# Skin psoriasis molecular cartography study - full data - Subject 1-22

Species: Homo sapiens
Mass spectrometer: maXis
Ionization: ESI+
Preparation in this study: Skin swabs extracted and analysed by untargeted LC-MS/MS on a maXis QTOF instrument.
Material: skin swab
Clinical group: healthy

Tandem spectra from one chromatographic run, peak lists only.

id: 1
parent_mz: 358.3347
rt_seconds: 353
Ion m/z  Abundance
97.0687  29
163.1501  73
269.2487  999
270.2582  309
274.8849  75
281.1025  102
290.0907  98
291.1981  73
303.2299  94
342.2539  39
358.3341  606
END

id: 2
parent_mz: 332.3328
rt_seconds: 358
Ion m/z  Abundance
91.0556  32
108.0876  114
119.0826  468
212.2361  129
292.8883  86
332.3348  999
END

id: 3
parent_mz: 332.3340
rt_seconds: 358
Ion m/z  Abundance
119.0822  120
120.0875  65
212.2273  93
273.0365  47
286.9742  55
312.0825  46
332.3304  999
END

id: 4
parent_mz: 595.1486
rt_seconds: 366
Ion m/z  Abundance
129.0757  100
178.1121  110
193.0516  195
195.1250  96
257.3085  117
263.1921  94
309.2376  102
311.2010  93
319.2235  102
321.2406  74
325.0744  119
359.0738  81
385.0842  317
386.0903  111
386.3015  89
388.2746  140
460.3243  60
545.4002  77
577.1357  999
578.1435  364
578.2870  62
579.1102  96
END

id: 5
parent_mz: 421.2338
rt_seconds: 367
Ion m/z  Abundance
208.0178  197
221.0487  323
267.1391  110
312.2312  166
321.1484  175
321.3466  50
421.2377  999
END

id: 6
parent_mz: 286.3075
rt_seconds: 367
Ion m/z  Abundance
211.2032  35
268.2972  54
270.2094  13
270.3047  46
271.1892  37
284.3325  492
286.3091  999
END

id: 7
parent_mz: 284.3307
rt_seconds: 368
Ion m/z  Abundance
97.0663  5
155.0840  9
204.0534  10
221.1997  8
237.1606  11
237.2238  7
239.1307  8
265.2476  6
267.1906  7
284.3341  999
END

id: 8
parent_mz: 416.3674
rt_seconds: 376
Ion m/z  Abundance
151.0982  91
204.0996  73
231.1221  54
274.1878  33
289.2073  50
297.2781  999
298.2811  150
305.0756  31
311.2876  37
373.7279  78
413.2240  37
414.2990  44
414.3619  67
416.3715  757
END

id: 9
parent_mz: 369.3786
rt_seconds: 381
Ion m/z  Abundance
125.0983  50
146.0532  23
149.0974  22
173.1246  25
202.0744  34
228.1321  39
237.0549  22
259.9791  25
275.1894  13
277.0856  24
283.2616  26
323.1749  21
324.1789  17
324.3262  416
325.3260  85
327.2079  26
367.3750  28
369.3834  999
END

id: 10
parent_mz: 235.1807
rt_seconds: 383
Ion m/z  Abundance
86.0943  291
125.0344  49
179.0709  55
194.9783  66
205.0049  37
211.0101  35
235.1782  999
END

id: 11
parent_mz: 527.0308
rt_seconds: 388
Ion m/z  Abundance
104.1056  118
177.1121  163
191.0820  80
216.1361  90
218.9142  90
221.1404  101
223.9120  79
235.1325  143
265.9336  79
278.1356  79
287.1417  85
323.2155  90
363.9922  80
410.0164  82
410.9849  122
412.9881  122
443.3304  88
444.3344  239
452.9966  520
454.9944  487
455.9913  155
527.0361  999
END

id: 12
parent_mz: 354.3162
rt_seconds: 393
Ion m/z  Abundance
99.0619  133
111.0633  185
131.0842  148
147.0828  344
159.1257  207
188.9590  218
265.2224  259
291.1308  181
295.2827  252
313.2888  44
331.3011  784
332.3015  226
334.3105  178
337.2461  233
354.3210  999
END

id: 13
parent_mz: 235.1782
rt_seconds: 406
Ion m/z  Abundance
86.0955  153
235.1797  999
END

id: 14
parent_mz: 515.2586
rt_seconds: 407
Ion m/z  Abundance
103.0725  110
163.1473  116
165.0898  125
175.1113  80
239.1382  228
245.1837  60
246.1413  114
261.0736  80
263.1634  93
288.1052  140
355.2220  77
395.3147  84
397.2670  84
435.3065  84
436.3680  90
453.3357  62
488.3260  155
494.3354  69
497.3738  65
513.3227  88
513.3674  149
515.2593  999
END

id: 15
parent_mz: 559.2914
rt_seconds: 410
Ion m/z  Abundance
113.0597  56
114.8668  47
177.1075  52
187.1497  51
215.1253  70
225.0608  40
271.1093  29
283.1954  78
288.9438  31
291.2046  40
315.2233  36
369.2874  67
433.2817  36
439.3360  73
455.1519  37
458.8853  72
471.1622  55
479.3211  86
479.3881  119
481.3891  46
557.3079  43
559.2870  999
END

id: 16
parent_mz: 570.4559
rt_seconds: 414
Ion m/z  Abundance
133.0812  154
177.1126  328
219.1018  80
239.1738  119
265.1101  57
267.1291  97
281.0969  107
283.1744  69
285.2744  80
324.2020  77
327.2012  107
368.3387  60
403.2845  52
413.2475  68
449.4145  83
511.2008  112
553.4337  264
553.5881  55
554.4294  177
555.4298  68
567.4453  68
570.4568  999
END

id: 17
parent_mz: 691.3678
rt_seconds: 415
Ion m/z  Abundance
177.1089  9
201.1113  9
239.0856  17
265.0966  14
283.0746  10
283.1042  15
309.1280  13
327.1609  12
373.2412  10
415.2303  15
416.2424  10
527.3878  15
542.4151  10
545.4097  12
571.4177  79
572.4245  51
573.4272  17
589.4312  15
611.4803  13
612.4044  10
656.8675  10
691.3705  999
END

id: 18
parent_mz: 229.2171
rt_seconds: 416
Ion m/z  Abundance
95.0843  735
97.1043  999
145.1215  528
187.0017  368
188.0895  655
221.0419  655
END

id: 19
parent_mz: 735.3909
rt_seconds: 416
Ion m/z  Abundance
175.0929  17
175.1301  14
177.1055  18
221.1401  13
234.0739  14
281.1001  17
281.1613  14
283.2667  19
313.2049  14
377.1852  15
391.2749  15
501.3603  13
535.3369  13
615.4423  155
616.4630  27
617.4492  27
634.4740  24
655.5108  36
656.5075  22
667.4685  14
733.4899  13
735.3953  999
END

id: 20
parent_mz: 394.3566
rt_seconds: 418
Ion m/z  Abundance
91.0536  197
133.0910  121
141.0619  168
159.1183  209
177.1055  283
187.1449  147
195.1234  846
241.1672  103
241.7737  103
255.2079  180
265.1427  106
287.2719  209
302.0135  141
319.1549  103
319.1880  109
331.1334  85
377.3240  999
378.3297  365
378.4224  97
END

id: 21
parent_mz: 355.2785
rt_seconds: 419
Ion m/z  Abundance
97.0210  77
99.0612  127
113.0810  180
177.1441  187
181.0171  77
198.0907  139
225.1506  94
230.1443  135
261.2092  29
266.0305  154
307.2368  144
313.2936  139
314.2891  163
331.3039  999
332.3069  478
332.8726  29
333.3171  221
349.3310  159
353.2632  127
353.3747  118
END

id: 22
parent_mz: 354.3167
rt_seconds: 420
Ion m/z  Abundance
99.0650  80
133.0580  64
145.1083  50
147.0800  85
152.0983  45
159.1239  55
178.1545  82
205.1827  66
229.2394  77
232.0693  99
245.2383  56
251.2734  86
287.2509  53
293.3083  47
303.2729  55
313.2917  99
329.7480  61
331.3035  775
332.3081  290
337.2949  47
349.3372  66
354.3172  999
END

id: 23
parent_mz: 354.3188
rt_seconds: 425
Ion m/z  Abundance
95.0133  38
97.0594  70
115.0743  89
121.0683  68
123.1246  87
131.0938  82
159.1135  63
167.1055  55
193.0926  114
208.1201  65
261.0236  82
279.2332  69
313.2928  295
314.2925  46
316.2511  68
321.2392  41
331.3009  999
332.3105  179
333.2935  61
337.1632  66
349.3103  42
354.3185  772
END

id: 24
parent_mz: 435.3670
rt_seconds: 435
Ion m/z  Abundance
89.0592  156
90.0583  36
123.0783  89
133.0855  152
149.1306  118
174.1424  129
177.1073  428
178.1100  62
195.1176  107
239.1488  270
240.1616  118
264.1187  149
285.2758  87
287.1132  114
330.3069  201
347.3188  47
348.1236  31
353.2897  78
392.2758  74
435.3613  999
END

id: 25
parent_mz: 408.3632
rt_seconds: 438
Ion m/z  Abundance
107.0724  263
133.0888  198
177.1035  124
191.0760  252
195.1271  304
197.1237  44
241.1927  190
241.2595  179
267.1582  176
285.2741  201
370.1371  88
371.2413  99
391.3421  999
392.0910  102
392.3489  483
393.3527  179
393.4701  40
END

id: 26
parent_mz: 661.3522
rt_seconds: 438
Ion m/z  Abundance
89.0618  16
117.0900  15
134.0918  13
160.0982  14
179.0661  13
191.1382  15
261.2176  12
283.1757  16
283.2503  12
295.1660  13
303.1162  22
311.2313  12
323.2582  15
353.2222  15
372.2353  15
403.3002  14
541.4058  84
542.4139  23
581.4637  58
582.4681  21
659.4510  30
661.3552  999
END

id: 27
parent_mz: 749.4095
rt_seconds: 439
Ion m/z  Abundance
133.0896  23
175.1348  39
199.1248  17
240.0922  17
251.1627  21
259.1228  17
268.1720  17
290.2466  18
363.1784  21
368.2972  17
462.2326  20
533.3228  18
586.9832  15
629.4624  221
630.4773  28
648.4779  35
649.4832  28
650.4756  21
670.5341  17
707.5004  17
747.5427  15
749.4104  999
END

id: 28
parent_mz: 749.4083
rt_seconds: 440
Ion m/z  Abundance
89.0610  11
114.8616  9
117.0872  19
133.0863  22
177.1047  11
193.1232  11
235.1398  10
287.1580  12
305.2392  10
399.2644  11
415.2701  11
421.2639  11
518.3053  12
629.4564  74
630.4587  38
647.4644  15
648.4822  26
649.4743  19
669.5128  63
670.5262  11
747.4227  15
749.4080  999
END

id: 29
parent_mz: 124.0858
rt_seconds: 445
Ion m/z  Abundance
123.0931  58
124.0350  201
124.0858  999
END

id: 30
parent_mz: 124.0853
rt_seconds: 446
Ion m/z  Abundance
107.0700  117
124.0861  999
END

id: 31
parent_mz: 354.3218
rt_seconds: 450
Ion m/z  Abundance
95.0140  62
99.0563  102
102.0432  102
113.0752  228
121.0682  85
122.0752  55
149.0964  76
159.1113  53
225.0841  136
243.2020  150
251.2735  102
257.2353  81
293.2773  118
308.8889  99
313.2910  508
315.1892  99
331.3052  932
331.8830  44
332.3157  281
338.3083  166
343.9364  46
354.3171  999
END

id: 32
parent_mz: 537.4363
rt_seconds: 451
Ion m/z  Abundance
97.0996  281
117.0838  201
133.0828  566
134.0898  312
151.0925  223
177.1094  513
209.0815  254
221.1356  232
283.1747  201
283.2697  227
287.0187  379
289.1666  192
309.1992  285
327.2045  375
344.3365  245
399.2483  232
439.3626  214
450.3972  343
534.3912  187
535.2996  254
535.3458  999
537.4300  776
END

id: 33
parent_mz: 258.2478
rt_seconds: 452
Ion m/z  Abundance
95.0823  340
103.0732  522
111.0863  281
136.1182  162
139.1441  182
143.1061  374
187.1711  251
199.1694  276
258.2474  999
END

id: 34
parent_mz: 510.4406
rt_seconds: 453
Ion m/z  Abundance
110.0734  85
117.0908  100
133.0861  227
169.1298  89
175.1498  74
177.1157  158
215.1358  90
221.1503  76
237.1491  77
239.1814  93
247.0990  77
285.1971  105
299.2923  113
313.2710  100
344.3183  105
397.2708  97
449.3815  97
493.4049  999
494.4084  150
507.3440  95
508.3042  156
510.4341  690
END

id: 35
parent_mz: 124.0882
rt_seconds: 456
Ion m/z  Abundance
123.0894  69
124.0327  115
124.0871  999
END

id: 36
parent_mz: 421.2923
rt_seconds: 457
Ion m/z  Abundance
161.0996  85
177.1159  122
195.1223  489
196.1290  112
199.1368  120
241.2417  100
256.0952  125
303.1285  88
332.1849  42
345.1587  64
389.1903  107
405.3551  999
405.3942  64
406.3767  213
421.2959  781
END

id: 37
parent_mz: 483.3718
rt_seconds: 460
Ion m/z  Abundance
83.0817  48
96.0502  53
109.1032  38
123.0812  54
125.0959  162
171.0968  45
189.1117  143
208.2101  36
210.1106  60
235.2390  44
239.1499  35
261.0371  38
303.2007  35
316.2465  33
321.2537  36
325.2513  48
387.2931  32
399.2095  48
413.2796  39
468.3638  36
481.3675  100
483.3689  999
END

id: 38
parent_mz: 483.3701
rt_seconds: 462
Ion m/z  Abundance
97.0936  77
125.0977  112
137.1335  60
165.1673  87
175.0976  79
190.1154  67
209.2216  62
225.1088  65
228.1059  64
239.2316  58
281.1830  70
282.0954  63
339.3170  50
381.2897  58
403.3644  80
421.3730  54
451.3561  68
463.3550  88
467.3342  53
481.2740  64
481.3661  163
483.3659  999
END

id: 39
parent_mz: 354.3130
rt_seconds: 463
Ion m/z  Abundance
99.0603  62
99.0823  74
111.0643  68
113.0785  38
125.1291  46
129.0739  50
145.1006  57
147.0806  54
161.0984  44
162.1095  66
185.2178  52
205.1788  44
237.2164  53
261.2590  47
293.1590  34
313.2924  76
314.2939  55
331.3062  999
332.3042  126
333.2966  80
349.3100  44
352.2773  84
END

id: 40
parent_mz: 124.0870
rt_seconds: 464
Ion m/z  Abundance
123.0901  57
123.9580  22
124.0363  207
124.0861  999
END

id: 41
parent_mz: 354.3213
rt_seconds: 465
Ion m/z  Abundance
97.0494  81
97.0989  54
99.0640  96
117.0760  90
129.1100  134
131.0885  277
194.2288  25
235.0916  126
277.1353  71
289.0347  49
301.2536  70
313.2974  435
331.3029  942
332.3069  359
349.3093  193
354.3181  999
END

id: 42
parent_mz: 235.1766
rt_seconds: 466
Ion m/z  Abundance
86.0940  166
148.0921  65
177.0996  14
195.9427  38
235.1806  999
END

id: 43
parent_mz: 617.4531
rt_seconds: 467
Ion m/z  Abundance
157.1001  52
174.9977  62
245.1936  39
265.1003  29
271.2121  53
279.2283  33
309.2063  33
317.1570  33
317.2083  35
338.3035  58
369.2284  28
393.9684  38
420.0430  32
475.9831  30
478.0071  30
515.4448  39
552.3269  29
556.3346  43
593.3886  28
597.4956  29
615.4188  87
617.4594  999
END

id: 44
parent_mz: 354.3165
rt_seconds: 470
Ion m/z  Abundance
87.0279  77
99.0631  25
101.0803  32
112.0606  66
117.0720  42
119.0675  54
127.0960  55
131.0917  34
183.1570  60
200.1484  54
201.1699  56
221.1142  51
223.1815  57
251.1249  46
253.2840  41
313.2918  154
314.2890  33
331.3047  999
332.3094  143
333.2975  58
349.3161  101
354.3175  591
END

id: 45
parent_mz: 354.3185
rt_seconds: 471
Ion m/z  Abundance
83.0877  85
99.0603  48
113.0815  63
115.0609  138
135.1190  54
147.0859  48
165.0515  63
171.1162  55
252.2524  53
255.1368  57
267.1588  34
297.2773  58
307.3019  32
313.2889  151
331.1881  75
331.3013  999
332.3054  218
332.7829  43
335.1863  42
349.3177  80
350.3129  35
354.3158  855
END

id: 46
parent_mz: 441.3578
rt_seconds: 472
Ion m/z  Abundance
180.1821  30
217.1944  20
235.2414  28
256.1262  27
268.9676  39
273.1339  10
284.1498  30
297.1270  25
317.2857  21
381.1804  21
383.3285  40
385.2384  25
397.3477  23
421.3377  31
424.3843  21
439.2900  26
441.3579  999
END

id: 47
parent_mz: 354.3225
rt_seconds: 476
Ion m/z  Abundance
93.0338  47
95.0830  50
97.0445  46
97.1009  47
99.0627  128
117.0702  42
121.0680  73
125.1295  30
129.0873  28
147.0835  37
181.0911  36
183.0982  37
196.9336  27
216.9204  37
232.1036  35
297.2516  37
313.2940  142
314.3017  29
331.3012  999
332.2993  174
333.3006  38
354.3204  716
END

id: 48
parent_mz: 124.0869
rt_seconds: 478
Ion m/z  Abundance
116.9755  23
124.0872  999
END

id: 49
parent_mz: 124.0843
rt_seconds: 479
Ion m/z  Abundance
108.0608  33
124.0871  999
END

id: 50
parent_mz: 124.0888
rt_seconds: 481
Ion m/z  Abundance
123.0922  31
124.0352  158
124.0863  999
END

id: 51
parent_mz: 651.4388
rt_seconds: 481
Ion m/z  Abundance
104.0427  43
125.0273  44
133.0822  104
168.0379  39
175.1009  63
190.1357  40
195.1194  41
222.1542  49
239.1505  55
249.1056  38
265.1631  43
277.0996  38
309.1701  59
317.1911  64
341.2089  54
341.3425  44
421.1576  78
505.3754  45
632.4518  46
649.4244  112
649.4971  47
651.4413  999
END

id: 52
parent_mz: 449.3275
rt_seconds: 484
Ion m/z  Abundance
160.9715  45
204.9845  47
215.1497  85
237.1422  44
247.1129  61
247.1880  17
249.8703  39
300.1516  61
354.1796  55
393.3559  108
404.0077  31
407.1915  77
408.3797  52
421.2919  39
430.3740  55
447.2437  50
447.3251  77
447.3916  63
447.4214  78
449.3230  999
END

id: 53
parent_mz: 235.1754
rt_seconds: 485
Ion m/z  Abundance
86.0965  114
174.0310  30
235.1783  999
END

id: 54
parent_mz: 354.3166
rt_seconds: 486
Ion m/z  Abundance
85.0999  35
89.0398  26
101.0434  35
113.0745  26
118.0752  26
129.0733  45
131.0839  85
145.1031  32
153.1599  40
177.0833  35
190.0219  44
230.1387  49
285.2646  25
295.2813  24
311.2618  32
313.1721  23
313.2880  208
314.3065  53
331.3042  999
332.3050  203
349.3089  55
354.3152  698
END

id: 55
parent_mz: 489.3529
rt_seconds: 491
Ion m/z  Abundance
151.1147  91
157.9892  65
175.1067  62
189.0919  56
233.1143  302
234.1201  77
272.2288  43
276.1950  33
371.2097  48
380.3162  30
418.3356  24
443.1561  17
487.2099  37
487.3428  37
489.3513  999
END

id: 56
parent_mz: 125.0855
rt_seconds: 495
Ion m/z  Abundance
124.0378  64
124.0852  999
124.2681  20
124.5902  24
125.0840  417
END

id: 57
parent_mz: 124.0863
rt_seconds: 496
Ion m/z  Abundance
123.0748  15
124.0362  155
124.0574  15
124.0871  999
END

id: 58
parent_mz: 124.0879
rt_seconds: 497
Ion m/z  Abundance
123.0916  67
124.0344  122
124.0868  999
124.1792  12
END

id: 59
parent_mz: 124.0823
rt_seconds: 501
Ion m/z  Abundance
83.0616  999
108.0613  683
END

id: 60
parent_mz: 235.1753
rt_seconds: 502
Ion m/z  Abundance
86.0962  999
219.2079  434
END

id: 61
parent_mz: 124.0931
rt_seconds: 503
Ion m/z  Abundance
97.0751  508
107.0604  999
END

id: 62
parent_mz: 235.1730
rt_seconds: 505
Ion m/z  Abundance
86.0962  999
191.0176  136
210.8840  143
233.1745  133
END

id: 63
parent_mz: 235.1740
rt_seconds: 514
Ion m/z  Abundance
86.0951  999
191.0070  323
END
